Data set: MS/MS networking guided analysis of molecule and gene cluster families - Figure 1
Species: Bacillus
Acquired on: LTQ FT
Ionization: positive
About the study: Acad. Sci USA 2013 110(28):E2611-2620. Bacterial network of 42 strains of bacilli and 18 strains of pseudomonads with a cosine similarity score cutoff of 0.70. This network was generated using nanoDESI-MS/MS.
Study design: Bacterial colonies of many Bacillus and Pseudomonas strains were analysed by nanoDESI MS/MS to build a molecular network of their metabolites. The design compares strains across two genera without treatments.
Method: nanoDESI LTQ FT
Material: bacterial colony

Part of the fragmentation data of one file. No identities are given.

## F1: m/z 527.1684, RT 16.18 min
m=185.236;h=305
m=203.217;h=330
m=305.254;h=406
m=306.252;h=486
m=347.136;h=4445
m=348.143;h=9374
m=349.204;h=2231
m=365.201;h=6484
m=366.225;h=9999
m=367.211;h=3093
m=401.377;h=331
m=407.195;h=348
m=408.269;h=639
m=431.326;h=391
m=467.466;h=1816
m=468.245;h=6879
m=469.385;h=1961
m=484.333;h=317
m=510.192;h=4111
m=511.196;h=1787
m=512.291;h=540
m=520.253;h=302

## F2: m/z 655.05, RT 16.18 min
m=467.097;h=1810
m=492.317;h=1795
m=509.254;h=2917
m=510.257;h=8256
m=511.367;h=1539
m=523.301;h=1615
m=526.430;h=2217
m=527.296;h=3444
m=537.340;h=2727
m=540.233;h=1797
m=565.384;h=1822
m=582.233;h=1728
m=592.308;h=1584
m=594.430;h=1637
m=596.387;h=5961
m=597.349;h=2020
m=609.662;h=1878
m=611.461;h=2043
m=635.584;h=3039
m=636.371;h=9999
m=637.330;h=9516
m=638.324;h=3999

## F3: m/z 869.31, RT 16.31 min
m=527.354;h=9999
m=543.220;h=1249
m=605.311;h=2350
m=606.560;h=1092
m=642.343;h=1379
m=643.333;h=1727
m=644.370;h=3281
m=645.474;h=1180
m=686.399;h=3625
m=687.560;h=1649
m=688.357;h=1694
m=705.109;h=1402
m=706.258;h=3850
m=707.199;h=1626
m=739.482;h=1189
m=775.439;h=1252
m=808.247;h=3923
m=824.559;h=1160
m=849.509;h=7294
m=850.433;h=6762
m=851.452;h=3027
m=852.423;h=2539

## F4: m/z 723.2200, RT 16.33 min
m=381.201;h=9999
m=385.267;h=817
m=479.568;h=773
m=527.379;h=903
m=543.246;h=799
m=560.388;h=839
m=561.483;h=1252
m=593.499;h=920
m=594.306;h=969
m=596.337;h=768
m=606.443;h=1145
m=607.326;h=801
m=608.326;h=1201
m=609.328;h=1157
m=610.497;h=950
m=662.482;h=864
m=679.369;h=1544
m=680.426;h=832
m=704.371;h=2724
m=705.422;h=5756
m=706.398;h=4323
m=707.531;h=1326

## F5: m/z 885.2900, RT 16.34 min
m=542.690;h=1241
m=543.303;h=9999
m=622.487;h=311
m=660.320;h=515
m=702.302;h=513
m=737.439;h=331
m=738.465;h=346
m=755.336;h=331
m=765.302;h=394
m=766.320;h=316
m=769.293;h=319
m=770.357;h=362
m=791.419;h=436
m=792.438;h=340
m=840.419;h=313
m=841.358;h=686
m=842.480;h=558
m=849.481;h=445
m=865.505;h=1125
m=866.396;h=2142
m=867.338;h=2983
m=868.319;h=1996

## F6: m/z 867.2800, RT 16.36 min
m=585.481;h=2408
m=603.413;h=4116
m=604.422;h=2763
m=605.366;h=2739
m=642.441;h=5937
m=643.391;h=3464
m=644.394;h=2666
m=684.362;h=3672
m=685.423;h=2142
m=686.445;h=2800
m=687.245;h=2517
m=705.216;h=6191
m=706.246;h=2707
m=773.409;h=5859
m=774.416;h=4614
m=775.441;h=2751
m=807.266;h=8158
m=808.374;h=3711
m=847.453;h=6342
m=848.466;h=8442
m=849.417;h=9999
m=850.407;h=4035

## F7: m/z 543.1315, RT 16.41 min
m=300.952;h=1494
m=365.254;h=1487
m=382.171;h=2925
m=383.175;h=2259
m=397.233;h=2096
m=398.270;h=1835
m=415.233;h=2159
m=416.349;h=2403
m=424.363;h=1457
m=425.267;h=1959
m=430.339;h=1833
m=447.326;h=4143
m=455.365;h=1537
m=484.344;h=1501
m=500.206;h=1966
m=501.359;h=2336
m=508.252;h=1877
m=509.361;h=1515
m=525.745;h=4260
m=526.409;h=9999
m=527.324;h=9330
m=528.410;h=2973

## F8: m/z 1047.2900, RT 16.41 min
m=463.388;h=3174
m=464.402;h=2257
m=595.505;h=2114
m=707.566;h=4221
m=708.538;h=7660
m=709.557;h=2727
m=723.494;h=5331
m=729.596;h=1916
m=800.536;h=3283
m=801.591;h=9682
m=802.534;h=9999
m=803.514;h=2671
m=815.528;h=2064
m=816.475;h=2756
m=932.739;h=4199
m=933.631;h=3842
m=947.592;h=1907
m=973.906;h=3488
m=974.755;h=2337
m=1017.706;h=1919
m=1027.698;h=2854
m=1028.668;h=2912

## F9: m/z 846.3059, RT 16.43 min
m=325.207;h=2417
m=487.027;h=932
m=683.302;h=1023
m=684.166;h=1030
m=689.326;h=1311
m=690.343;h=1025
m=727.348;h=1047
m=729.068;h=929
m=730.392;h=1069
m=745.315;h=5766
m=801.654;h=1568
m=802.540;h=1728
m=803.394;h=1094
m=808.896;h=991
m=809.671;h=1078
m=810.509;h=1490
m=826.663;h=2571
m=827.483;h=8095
m=828.398;h=9999
m=829.346;h=3503
m=830.422;h=999
m=835.770;h=1153

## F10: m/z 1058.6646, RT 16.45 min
m=391.358;h=1658
m=463.348;h=4399
m=464.473;h=704
m=481.359;h=1205
m=594.463;h=2839
m=595.571;h=598
m=671.606;h=693
m=707.495;h=9027
m=708.543;h=2512
m=742.610;h=2247
m=743.672;h=992
m=814.561;h=9999
m=815.568;h=3933
m=832.573;h=830
m=945.580;h=4624
m=946.576;h=2152
m=986.681;h=1867
m=987.834;h=1340
m=1030.690;h=1273
m=1031.719;h=662
m=1040.657;h=1899
m=1041.724;h=782

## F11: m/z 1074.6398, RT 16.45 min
m=479.291;h=1489
m=610.416;h=1018
m=707.490;h=473
m=708.551;h=591
m=723.441;h=7240
m=724.554;h=908
m=732.579;h=556
m=758.611;h=1346
m=828.808;h=596
m=829.741;h=1777
m=830.510;h=9999
m=831.517;h=2676
m=960.803;h=1123
m=961.655;h=3552
m=962.701;h=1186
m=976.684;h=511
m=1002.736;h=1357
m=1003.679;h=629
m=1046.742;h=1224
m=1055.590;h=595
m=1056.604;h=1676
m=1057.688;h=666

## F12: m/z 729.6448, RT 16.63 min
m=387.295;h=998
m=527.311;h=2934
m=583.472;h=983
m=600.366;h=1417
m=601.452;h=1198
m=610.405;h=926
m=611.389;h=998
m=612.488;h=1661
m=613.565;h=880
m=614.421;h=973
m=615.287;h=1163
m=683.319;h=890
m=684.429;h=1676
m=685.386;h=2080
m=686.307;h=1330
m=692.426;h=876
m=693.490;h=1169
m=710.436;h=8012
m=711.374;h=9999
m=712.359;h=6005
m=713.429;h=1415
m=720.034;h=969
